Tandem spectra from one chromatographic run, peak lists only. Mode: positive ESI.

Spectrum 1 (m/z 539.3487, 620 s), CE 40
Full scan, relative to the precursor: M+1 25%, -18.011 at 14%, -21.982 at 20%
57.071 ... 25 | 59.925 ... 23 | 59.929 ... 19 | 171.033 ... 20 | 209.049 ... 24 | 227.059 ... 79 | 241.074 ... 18 | 245.070 ... 67 | 263.081 ... 31 | 281.295 ... 52 | 282.274 ... 172 | 282.306 ... 20 | 283.282 ... 320 | 284.286 ... 120 | 299.305 ... 44 | 300.309 ... 77 | 300.981 ... 33 | 301.313 ... 36 | 409.287 ... 47 | 507.367 ... 19 | 521.336 ... 20 | 539.346 ... 999

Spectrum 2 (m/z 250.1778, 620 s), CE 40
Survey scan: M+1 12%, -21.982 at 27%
85.048 ... 5 | 88.076 ... 6 | 90.977 ... 13 | 167.085 ... 6 | 213.809 ... 24 | 213.835 ... 77 | 250.178 ... 999

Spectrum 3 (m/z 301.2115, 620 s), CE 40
164.107 ... 9 | 171.005 ... 6 | 213.927 ... 18 | 213.953 ... 47 | 220.171 ... 8 | 245.079 ... 16 | 270.279 ... 33 | 301.211 ... 999

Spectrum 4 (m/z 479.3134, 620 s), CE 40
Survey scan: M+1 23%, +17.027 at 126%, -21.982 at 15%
55.055 ... 9 | 86.096 ... 25 | 90.976 ... 17 | 95.086 ... 11 | 214.268 ... 46 | 229.076 ... 10 | 300.943 ... 17 | 300.981 ... 15 | 447.323 ... 218 | 461.296 ... 9 | 479.308 ... 999

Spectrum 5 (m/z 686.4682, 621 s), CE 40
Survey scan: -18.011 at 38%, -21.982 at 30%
65.098 ... 10 | 73.048 ... 13 | 91.058 ... 20 | 118.141 ... 12 | 204.125 ... 12 | 300.972 ... 40 | 639.955 ... 14 | 686.461 ... 999

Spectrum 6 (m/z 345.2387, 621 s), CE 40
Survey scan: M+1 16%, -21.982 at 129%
55.082 ... 6 | 56.966 ... 12 | 57.071 ... 10 | 62.983 ... 38 | 131.000 ... 6 | 230.740 ... 6 | 295.198 ... 9 | 299.190 ... 10 | 300.969 ... 59 | 313.204 ... 35 | 317.242 ... 8 | 327.291 ... 15 | 331.216 ... 11 | 335.248 ... 20 | 345.239 ... 999

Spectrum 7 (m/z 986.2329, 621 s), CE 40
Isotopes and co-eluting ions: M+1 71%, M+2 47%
89.072 ... 64 | 300.979 ... 157 | 338.341 ... 69 | 345.165 ... 82 | 530.795 ... 84 | 986.232 ... 999

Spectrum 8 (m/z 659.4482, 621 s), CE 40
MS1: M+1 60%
57.070 ... 20 | 86.928 ... 14 | 87.076 ... 12 | 300.951 ... 34 | 333.163 ... 17 | 347.181 ... 50 | 403.208 ... 16 | 659.446 ... 999

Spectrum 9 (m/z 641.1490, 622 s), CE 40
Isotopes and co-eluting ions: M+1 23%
53.942 ... 32 | 90.977 ... 885 | 158.964 ... 193 | 226.952 ... 347 | 300.964 ... 278 | 301.211 ... 900 | 369.201 ... 204 | 437.187 ... 999 | 438.189 ... 86 | 573.419 ... 51 | 636.576 ... 38

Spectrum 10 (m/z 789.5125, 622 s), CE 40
60.081 ... 35 | 67.055 ... 14 | 71.074 ... 27 | 86.097 ... 255 | 87.100 ... 70 | 95.086 ... 13 | 98.984 ... 20 | 104.107 ... 19 | 125.000 ... 226 | 126.003 ... 23 | 127.004 ... 25 | 184.074 ... 999 | 185.077 ... 326 | 186.078 ... 218 | 187.082 ... 22 | 300.968 ... 17 | 511.288 ... 14 | 533.267 ... 21 | 789.504 ... 332

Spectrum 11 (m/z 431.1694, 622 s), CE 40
73.047 ... 11 | 90.977 ... 999 | 91.058 ... 12 | 158.964 ... 266 | 226.952 ... 629 | 227.955 ... 18 | 300.960 ... 23 | 301.211 ... 120 | 302.214 ... 12 | 361.026 ... 12 | 363.182 ... 14 | 431.169 ... 132

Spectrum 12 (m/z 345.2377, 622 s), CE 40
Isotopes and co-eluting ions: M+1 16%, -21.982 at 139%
56.966 ... 22 | 62.941 ... 6 | 62.982 ... 34 | 116.985 ... 10 | 126.875 ... 7 | 174.991 ... 11 | 189.005 ... 8 | 295.196 ... 17 | 299.190 ... 13 | 300.964 ... 65 | 313.206 ... 72 | 314.210 ... 10 | 317.240 ... 22 | 331.179 ... 12 | 331.217 ... 18 | 335.249 ... 39 | 345.238 ... 999

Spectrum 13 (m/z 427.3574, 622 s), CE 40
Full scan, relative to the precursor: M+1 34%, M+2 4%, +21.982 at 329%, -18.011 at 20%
55.055 ... 145 | 67.055 ... 152 | 69.071 ... 222 | 80.948 ... 146 | 81.070 ... 360 | 83.086 ... 142 | 95.086 ... 427 | 97.065 ... 924 | 97.102 ... 131 | 107.086 ... 145 | 109.065 ... 858 | 109.102 ... 356 | 121.101 ... 119 | 123.081 ... 137 | 133.101 ... 117 | 137.133 ... 184 | 147.117 ... 116 | 271.206 ... 215 | 299.237 ... 144 | 301.212 ... 128 | 409.347 ... 219 | 427.362 ... 999

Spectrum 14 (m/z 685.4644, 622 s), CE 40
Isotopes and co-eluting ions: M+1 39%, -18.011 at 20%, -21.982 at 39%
73.047 ... 6 | 214.014 ... 17 | 214.040 ... 61 | 225.043 ... 5 | 300.977 ... 15 | 617.503 ... 9 | 685.459 ... 999

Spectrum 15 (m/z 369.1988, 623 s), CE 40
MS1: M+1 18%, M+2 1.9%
90.977 ... 154 | 215.153 ... 37 | 300.958 ... 11 | 301.211 ... 999 | 302.215 ... 86 | 369.197 ... 13

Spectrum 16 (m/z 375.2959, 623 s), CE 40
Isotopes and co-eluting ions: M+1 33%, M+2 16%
58.999 ... 28 | 70.959 ... 28 | 72.938 ... 30 | 77.009 ... 48 | 214.774 ... 53 | 279.217 ... 83 | 295.212 ... 44 | 297.228 ... 107 | 307.135 ... 87 | 309.151 ... 102 | 311.167 ... 67 | 315.238 ... 626 | 316.241 ... 100 | 327.162 ... 58 | 329.177 ... 422 | 329.248 ... 82 | 330.181 ... 56 | 333.248 ... 999 | 334.251 ... 184 | 343.193 ... 51 | 347.188 ... 194 | 347.264 ... 120

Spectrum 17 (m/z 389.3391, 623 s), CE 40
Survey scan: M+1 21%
57.071 ... 14 | 62.982 ... 29 | 64.978 ... 11 | 73.047 ... 9 | 91.058 ... 11 | 105.004 ... 11 | 120.988 ... 35 | 137.060 ... 40 | 173.007 ... 10 | 203.769 ... 10 | 213.763 ... 127 | 213.788 ... 43 | 262.138 ... 10 | 297.228 ... 15 | 300.939 ... 21 | 300.980 ... 28 | 315.239 ... 23 | 333.250 ... 65 | 334.251 ... 13 | 357.071 ... 25 | 361.244 ... 25 | 389.341 ... 999

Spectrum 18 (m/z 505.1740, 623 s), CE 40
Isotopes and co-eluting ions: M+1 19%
55.055 ... 37 | 67.055 ... 37 | 69.071 ... 34 | 71.074 ... 41 | 73.048 ... 39 | 81.070 ... 29 | 86.097 ... 216 | 90.977 ... 583 | 93.071 ... 34 | 125.000 ... 76 | 158.964 ... 101 | 163.016 ... 72 | 167.055 ... 44 | 226.952 ... 75 | 300.977 ... 71 | 301.062 ... 38 | 301.171 ... 36 | 301.211 ... 999 | 301.251 ... 38 | 369.199 ... 451 | 437.186 ... 523 | 486.362 ... 36

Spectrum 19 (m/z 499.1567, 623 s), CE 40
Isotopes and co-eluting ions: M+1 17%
90.977 ... 999 | 104.108 ... 18 | 158.964 ... 120 | 184.074 ... 27 | 186.080 ... 11 | 213.777 ... 50 | 213.817 ... 60 | 213.851 ... 16 | 213.881 ... 11 | 220.935 ... 21 | 226.951 ... 248 | 227.957 ... 12 | 300.948 ... 21 | 301.212 ... 261 | 431.169 ... 921 | 432.173 ... 27 | 467.352 ... 20 | 481.333 ... 10 | 499.157 ... 275

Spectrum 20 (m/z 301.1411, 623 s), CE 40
300.969 ... 10 | 301.076 ... 17 | 301.142 ... 66 | 301.211 ... 999

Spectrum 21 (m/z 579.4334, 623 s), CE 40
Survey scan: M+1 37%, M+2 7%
301.211 ... 999 | 302.215 ... 25 | 579.434 ... 80

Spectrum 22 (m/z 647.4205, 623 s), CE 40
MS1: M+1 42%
90.975 ... 51 | 90.982 ... 16 | 300.964 ... 35 | 301.211 ... 999 | 302.215 ... 41 | 335.168 ... 14 | 369.198 ... 76 | 507.375 ... 15 | 559.395 ... 31 | 579.434 ... 203 | 580.436 ... 20 | 629.493 ... 16

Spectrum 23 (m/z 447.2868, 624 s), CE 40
73.047 ... 18 | 81.071 ... 15 | 90.977 ... 103 | 91.058 ... 10 | 188.045 ... 159 | 189.052 ... 30 | 216.200 ... 76 | 300.960 ... 15 | 301.213 ... 16 | 307.242 ... 9 | 361.027 ... 9 | 447.282 ... 999

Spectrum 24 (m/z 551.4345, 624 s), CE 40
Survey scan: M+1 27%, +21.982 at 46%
56.966 ... 150 | 57.071 ... 43 | 67.055 ... 13 | 71.086 ... 29 | 71.952 ... 22 | 72.960 ... 10 | 81.070 ... 18 | 83.086 ... 13 | 85.102 ... 20 | 90.977 ... 15 | 95.086 ... 26 | 109.101 ... 11 | 239.237 ... 12 | 295.194 ... 207 | 300.972 ... 14 | 313.205 ... 999 | 314.209 ... 32 | 327.221 ... 91 | 331.215 ... 323 | 332.219 ... 11 | 336.221 ... 23 | 345.230 ... 27

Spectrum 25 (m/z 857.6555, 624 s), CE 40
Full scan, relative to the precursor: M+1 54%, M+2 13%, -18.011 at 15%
300.964 ... 64 | 301.211 ... 999 | 302.215 ... 30 | 579.434 ... 462 | 580.442 ... 22 | 711.592 ... 18 | 857.660 ... 196

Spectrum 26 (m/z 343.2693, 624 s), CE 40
57.071 ... 38 | 58.998 ... 45 | 70.959 ... 92 | 72.938 ... 79 | 77.009 ... 71 | 90.948 ... 50 | 181.050 ... 40 | 240.232 ... 49 | 279.218 ... 57 | 297.228 ... 55 | 300.951 ... 70 | 307.135 ... 163 | 309.151 ... 140 | 311.167 ... 104 | 315.238 ... 562 | 316.241 ... 71 | 327.162 ... 84 | 329.177 ... 645 | 329.246 ... 64 | 330.180 ... 69 | 333.249 ... 999 | 334.252 ... 146

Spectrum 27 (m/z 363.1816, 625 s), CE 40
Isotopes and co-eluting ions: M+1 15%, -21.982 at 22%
60.958 ... 89 | 67.055 ... 40 | 69.071 ... 16 | 81.070 ... 33 | 90.977 ... 999 | 95.086 ... 51 | 109.101 ... 24 | 121.101 ... 17 | 149.828 ... 17 | 158.964 ... 496 | 213.760 ... 281 | 213.781 ... 16 | 226.951 ... 385 | 226.976 ... 29 | 299.187 ... 100 | 300.966 ... 69 | 317.155 ... 24 | 317.198 ... 458 | 318.201 ... 42 | 331.214 ... 38 | 335.209 ... 143 | 363.179 ... 223

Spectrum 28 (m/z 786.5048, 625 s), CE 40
60.081 ... 34 | 71.074 ... 17 | 86.097 ... 190 | 98.985 ... 19 | 104.107 ... 13 | 125.000 ... 157 | 184.073 ... 999 | 215.964 ... 16

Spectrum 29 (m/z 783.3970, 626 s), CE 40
60.081 ... 39 | 71.074 ... 24 | 86.097 ... 221 | 87.100 ... 22 | 98.985 ... 24 | 104.107 ... 15 | 125.000 ... 191 | 146.982 ... 25 | 184.073 ... 999 | 185.077 ... 96 | 724.494 ... 11

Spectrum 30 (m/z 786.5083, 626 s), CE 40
60.082 ... 35 | 71.074 ... 19 | 86.097 ... 225 | 98.985 ... 21 | 104.108 ... 15 | 125.000 ... 185 | 184.073 ... 999 | 185.077 ... 11 | 215.192 ... 21

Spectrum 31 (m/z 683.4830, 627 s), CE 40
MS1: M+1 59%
60.946 ... 30 | 61.903 ... 27 | 64.978 ... 161 | 78.068 ... 34 | 90.977 ... 161 | 171.086 ... 29 | 300.956 ... 227 | 347.179 ... 38 | 529.508 ... 33 | 615.496 ... 999 | 616.496 ... 82

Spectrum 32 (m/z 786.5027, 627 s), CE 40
60.081 ... 34 | 71.074 ... 21 | 86.097 ... 205 | 98.985 ... 17 | 104.107 ... 16 | 125.000 ... 170 | 184.073 ... 999 | 185.076 ... 11 | 213.928 ... 28

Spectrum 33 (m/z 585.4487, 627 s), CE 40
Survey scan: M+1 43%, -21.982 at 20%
55.055 ... 11 | 57.071 ... 9 | 65.047 ... 27 | 65.051 ... 21 | 90.977 ... 21 | 105.070 ... 10 | 158.965 ... 10 | 175.073 ... 9 | 295.099 ... 10 | 296.972 ... 8 | 300.959 ... 27 | 304.261 ... 13 | 312.297 ... 12 | 313.205 ... 19 | 313.719 ... 8 | 314.209 ... 24 | 332.220 ... 10 | 499.421 ... 8 | 518.323 ... 11 | 529.386 ... 31 | 556.994 ... 11 | 585.448 ... 999

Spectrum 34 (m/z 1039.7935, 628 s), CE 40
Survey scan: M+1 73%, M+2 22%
114.866 ... 26 | 188.044 ... 57 | 214.056 ... 337 | 214.081 ... 65 | 300.955 ... 113 | 307.307 ... 27 | 447.287 ... 999 | 447.359 ... 49 | 632.427 ... 24

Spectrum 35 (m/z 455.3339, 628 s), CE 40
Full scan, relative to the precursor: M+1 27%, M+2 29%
154.942 ... 6 | 300.945 ... 7 | 300.984 ... 7 | 437.204 ... 10 | 455.334 ... 999

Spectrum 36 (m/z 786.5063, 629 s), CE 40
60.082 ... 37 | 71.074 ... 20 | 86.097 ... 217 | 98.984 ... 20 | 104.107 ... 15 | 124.937 ... 11 | 125.000 ... 176 | 167.980 ... 11 | 184.073 ... 999 | 185.077 ... 12

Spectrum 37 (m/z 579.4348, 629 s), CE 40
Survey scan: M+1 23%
55.055 ... 26 | 57.071 ... 43 | 67.055 ... 32 | 71.086 ... 28 | 81.070 ... 29 | 83.086 ... 29 | 90.977 ... 24 | 95.086 ... 27 | 282.279 ... 73 | 284.295 ... 47 | 295.310 ... 25 | 296.294 ... 57 | 300.969 ... 44 | 301.171 ... 23 | 301.211 ... 999 | 310.310 ... 58 | 313.204 ... 48 | 313.320 ... 28 | 314.208 ... 34 | 323.341 ... 30 | 341.353 ... 26 | 449.339 ... 27

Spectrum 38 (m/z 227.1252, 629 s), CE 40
90.977 ... 999 | 158.964 ... 185 | 227.121 ... 37

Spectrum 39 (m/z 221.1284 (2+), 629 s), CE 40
55.055 ... 32 | 58.066 ... 262 | 83.013 ... 18 | 90.977 ... 725 | 96.081 ... 52 | 137.060 ... 40 | 138.091 ... 59 | 151.075 ... 40 | 157.101 ... 44 | 161.096 ... 32 | 162.127 ... 27 | 165.055 ... 32 | 165.090 ... 28 | 167.070 ... 84 | 175.112 ... 72 | 179.070 ... 46 | 179.107 ... 46 | 188.085 ... 20 | 203.107 ... 175 | 221.128 ... 999 | 300.945 ... 31 | 300.988 ... 21

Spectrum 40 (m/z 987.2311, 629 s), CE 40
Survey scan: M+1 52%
91.862 ... 42 | 300.978 ... 194 | 301.210 ... 66 | 494.824 ... 44 | 535.922 ... 40 | 615.692 ... 47 | 710.761 ... 67 | 987.234 ... 999

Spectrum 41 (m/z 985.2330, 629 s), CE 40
104.067 ... 43 | 125.080 ... 55 | 171.057 ... 47 | 193.160 ... 48 | 300.962 ... 248 | 346.044 ... 52 | 559.519 ... 127 | 560.519 ... 207 | 714.819 ... 54 | 765.327 ... 51 | 782.969 ... 49 | 946.766 ... 56 | 985.237 ... 999

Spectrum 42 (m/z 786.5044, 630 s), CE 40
60.082 ... 38 | 71.074 ... 19 | 86.097 ... 217 | 98.985 ... 20 | 104.107 ... 15 | 124.938 ... 13 | 125.000 ... 178 | 167.980 ... 14 | 184.073 ... 999

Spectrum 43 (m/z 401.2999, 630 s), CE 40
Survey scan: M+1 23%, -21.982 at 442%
56.965 ... 16 | 64.978 ... 5 | 84.960 ... 131 | 90.977 ... 7 | 102.970 ... 8 | 128.954 ... 10 | 135.003 ... 6 | 300.954 ... 27 | 319.214 ... 7 | 323.246 ... 23 | 337.225 ... 8 | 339.239 ... 13 | 340.253 ... 28 | 341.255 ... 174 | 342.256 ... 8 | 359.266 ... 21 | 368.246 ... 16 | 369.250 ... 245 | 370.251 ... 17 | 387.260 ... 21 | 401.300 ... 999

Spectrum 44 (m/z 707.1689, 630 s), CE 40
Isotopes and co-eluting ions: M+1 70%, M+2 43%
70.090 ... 21 | 86.097 ... 49 | 110.958 ... 19 | 125.000 ... 29 | 149.991 ... 20 | 170.205 ... 21 | 184.074 ... 127 | 299.789 ... 22 | 300.945 ... 69 | 300.986 ... 43 | 317.329 ... 23 | 640.628 ... 20 | 707.169 ... 999

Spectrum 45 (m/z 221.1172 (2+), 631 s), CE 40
55.055 ... 42 | 58.066 ... 330 | 83.013 ... 22 | 90.977 ... 999 | 96.081 ... 48 | 137.060 ... 55 | 138.091 ... 101 | 148.076 ... 20 | 151.075 ... 37 | 157.101 ... 56 | 160.076 ... 19 | 161.096 ... 40 | 162.128 ... 35 | 165.054 ... 30 | 165.091 ... 20 | 167.070 ... 108 | 175.112 ... 96 | 179.070 ... 56 | 179.107 ... 47 | 188.084 ... 25 | 203.107 ... 207 | 300.981 ... 34

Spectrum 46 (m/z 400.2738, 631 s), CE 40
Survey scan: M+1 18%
56.966 ... 63 | 71.953 ... 12 | 84.960 ... 578 | 102.971 ... 38 | 300.952 ... 16 | 318.211 ... 22 | 320.227 ... 28 | 322.242 ... 137 | 323.246 ... 11 | 336.220 ... 31 | 338.236 ... 60 | 340.252 ... 765 | 341.256 ... 80 | 354.266 ... 20 | 358.263 ... 81 | 368.247 ... 999 | 369.250 ... 103 | 372.280 ... 17 | 386.257 ... 84 | 387.264 ... 10

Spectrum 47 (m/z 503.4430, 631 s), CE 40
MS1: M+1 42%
55.936 ... 26 | 55.939 ... 21 | 62.982 ... 8 | 71.074 ... 10 | 73.047 ... 29 | 86.097 ... 44 | 90.977 ... 65 | 91.058 ... 22 | 125.000 ... 11 | 149.044 ... 28 | 163.016 ... 17 | 167.055 ... 41 | 220.935 ... 49 | 239.093 ... 8 | 281.052 ... 7 | 283.030 ... 12 | 299.061 ... 71 | 300.958 ... 26 | 344.976 ... 19 | 359.032 ... 8 | 415.037 ... 16 | 503.443 ... 999

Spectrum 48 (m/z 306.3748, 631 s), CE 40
150.947 ... 114 | 243.138 ... 112 | 300.969 ... 999

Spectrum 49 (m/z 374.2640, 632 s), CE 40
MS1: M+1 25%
73.047 ... 27 | 81.070 ... 18 | 90.977 ... 999 | 91.058 ... 16 | 91.981 ... 13 | 123.044 ... 37 | 214.880 ... 28 | 214.906 ... 47 | 300.961 ... 21 | 306.277 ... 93 | 307.282 ... 10 | 315.238 ... 13 | 329.179 ... 14 | 333.249 ... 22 | 360.031 ... 30 | 361.027 ... 16

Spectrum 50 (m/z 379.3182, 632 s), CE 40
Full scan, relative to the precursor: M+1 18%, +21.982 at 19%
52.016 ... 7 | 53.918 ... 7 | 76.926 ... 8 | 79.913 ... 7 | 106.951 ... 17 | 174.938 ... 10 | 242.927 ... 10 | 300.945 ... 19 | 300.985 ... 13 | 379.320 ... 999

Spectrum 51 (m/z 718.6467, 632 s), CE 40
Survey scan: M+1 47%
50.073 ... 84 | 184.074 ... 189 | 300.954 ... 122 | 300.987 ... 93 | 306.277 ... 999 | 339.232 ... 67 | 435.361 ... 779 | 436.361 ... 107 | 700.520 ... 78

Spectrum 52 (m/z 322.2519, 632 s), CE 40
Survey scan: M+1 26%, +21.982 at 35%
55.055 ... 63 | 55.987 ... 56 | 56.966 ... 590 | 71.953 ... 169 | 112.963 ... 60 | 146.070 ... 186 | 186.912 ... 101 | 282.831 ... 63 | 290.303 ... 999 | 295.363 ... 83 | 300.963 ... 418

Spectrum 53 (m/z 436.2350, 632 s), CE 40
61.962 ... 14 | 67.054 ... 15 | 90.977 ... 211 | 101.876 ... 14 | 124.109 ... 13 | 124.938 ... 96 | 152.947 ... 62 | 170.958 ... 45 | 188.967 ... 15 | 214.248 ... 33 | 300.960 ... 61 | 301.211 ... 539 | 301.241 ... 14 | 306.236 ... 33 | 306.277 ... 999 | 306.318 ... 32 | 307.281 ... 83 | 369.198 ... 121 | 405.278 ... 76

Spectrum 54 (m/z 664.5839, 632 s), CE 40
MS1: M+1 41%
57.070 ... 91 | 128.940 ... 40 | 135.114 ... 39 | 184.075 ... 54 | 253.262 ... 40 | 292.775 ... 49 | 300.971 ... 203 | 306.276 ... 140 | 313.277 ... 51 | 327.081 ... 56 | 351.214 ... 50 | 353.017 ... 48 | 381.298 ... 999 | 382.299 ... 79 | 440.210 ... 54 | 496.263 ... 60 | 510.036 ... 43 | 552.329 ... 91

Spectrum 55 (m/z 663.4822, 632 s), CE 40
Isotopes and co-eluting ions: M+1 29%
57.071 ... 37 | 300.900 ... 7 | 300.963 ... 29 | 327.077 ... 40 | 342.821 ... 8 | 345.400 ... 8 | 351.213 ... 36 | 383.141 ... 28 | 407.239 ... 18 | 439.202 ... 36 | 495.266 ... 29 | 551.328 ... 33 | 578.816 ... 9 | 607.390 ... 32 | 663.478 ... 999

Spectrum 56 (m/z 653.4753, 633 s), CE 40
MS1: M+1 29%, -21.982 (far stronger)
67.055 ... 17 | 73.906 ... 13 | 84.960 ... 13 | 95.086 ... 18 | 218.081 ... 46 | 218.108 ... 48 | 300.965 ... 31 | 317.208 ... 41 | 340.249 ... 17 | 341.241 ... 30 | 368.249 ... 25 | 369.247 ... 36 | 370.250 ... 32 | 373.235 ... 23 | 583.378 ... 15 | 653.474 ... 999

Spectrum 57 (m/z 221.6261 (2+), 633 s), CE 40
55.055 ... 15 | 58.066 ... 466 | 74.060 ... 14 | 90.977 ... 999 | 95.086 ... 14 | 96.081 ... 83 | 136.113 ... 24 | 138.091 ... 117 | 148.077 ... 29 | 151.076 ... 19 | 157.102 ... 28 | 160.077 ... 31 | 162.127 ... 53 | 167.072 ... 35 | 175.113 ... 34 | 178.124 ... 18 | 179.071 ... 16 | 179.108 ... 23 | 203.106 ... 66 | 203.155 ... 15 | 204.112 ... 16 | 218.081 ... 19

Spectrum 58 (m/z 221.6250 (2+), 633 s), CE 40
55.055 ... 18 | 58.066 ... 512 | 62.506 ... 17 | 62.510 ... 19 | 74.061 ... 23 | 81.071 ... 17 | 90.977 ... 999 | 91.981 ... 16 | 95.086 ... 22 | 96.081 ... 83 | 136.112 ... 17 | 138.091 ... 122 | 148.076 ... 22 | 157.101 ... 16 | 160.077 ... 20 | 162.127 ... 43 | 167.071 ... 29 | 175.113 ... 32 | 179.071 ... 17 | 203.106 ... 68 | 300.941 ... 30 | 300.984 ... 35

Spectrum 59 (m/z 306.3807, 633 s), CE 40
195.126 ... 150 | 280.340 ... 149 | 300.972 ... 999

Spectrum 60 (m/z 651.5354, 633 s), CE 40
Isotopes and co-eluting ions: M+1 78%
56.966 ... 45 | 73.048 ... 18 | 84.960 ... 365 | 102.971 ... 21 | 234.862 ... 16 | 291.016 ... 16 | 300.964 ... 61 | 320.227 ... 31 | 322.241 ... 160 | 336.221 ... 20 | 338.237 ... 60 | 340.253 ... 798 | 340.300 ... 35 | 341.256 ... 42 | 354.269 ... 22 | 358.264 ... 93 | 368.247 ... 999 | 369.251 ... 57 | 386.257 ... 107 | 400.275 ... 29 | 495.691 ... 17 | 648.055 ... 21

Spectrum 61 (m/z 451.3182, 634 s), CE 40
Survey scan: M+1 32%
81.887 ... 7 | 90.977 ... 21 | 128.980 ... 6 | 191.067 ... 10 | 300.942 ... 17 | 300.985 ... 21 | 306.276 ... 17 | 315.230 ... 7 | 392.010 ... 6 | 451.316 ... 999

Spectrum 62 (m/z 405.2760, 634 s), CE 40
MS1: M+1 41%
64.978 ... 133 | 86.097 ... 10 | 88.953 ... 13 | 90.977 ... 22 | 145.878 ... 10 | 200.953 ... 131 | 300.970 ... 72 | 373.244 ... 14 | 377.198 ... 12 | 405.276 ... 999

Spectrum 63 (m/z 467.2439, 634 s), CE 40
51.914 ... 16 | 51.917 ... 26 | 57.071 ... 65 | 64.978 ... 17 | 67.054 ... 12 | 71.086 ... 35 | 85.102 ... 19 | 109.102 ... 16 | 214.268 ... 17 | 242.284 ... 15 | 262.922 ... 16 | 300.975 ... 13 | 435.359 ... 999 | 449.337 ... 13 | 453.370 ... 60 | 467.244 ... 931

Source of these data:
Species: Triticum aestivum
Instrument: Thermo Q Exactive HF-X Orbitrap
Strain: Zhengmai 7698
Method: positive polarity, C18
Extract: 80% methanol
Material: grain
Sample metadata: sample source: wheat grains; chromatography: Reversed phase; Thermo Hypersil GOLD C18 (100 x 2.1mm, 1.9um)
Project: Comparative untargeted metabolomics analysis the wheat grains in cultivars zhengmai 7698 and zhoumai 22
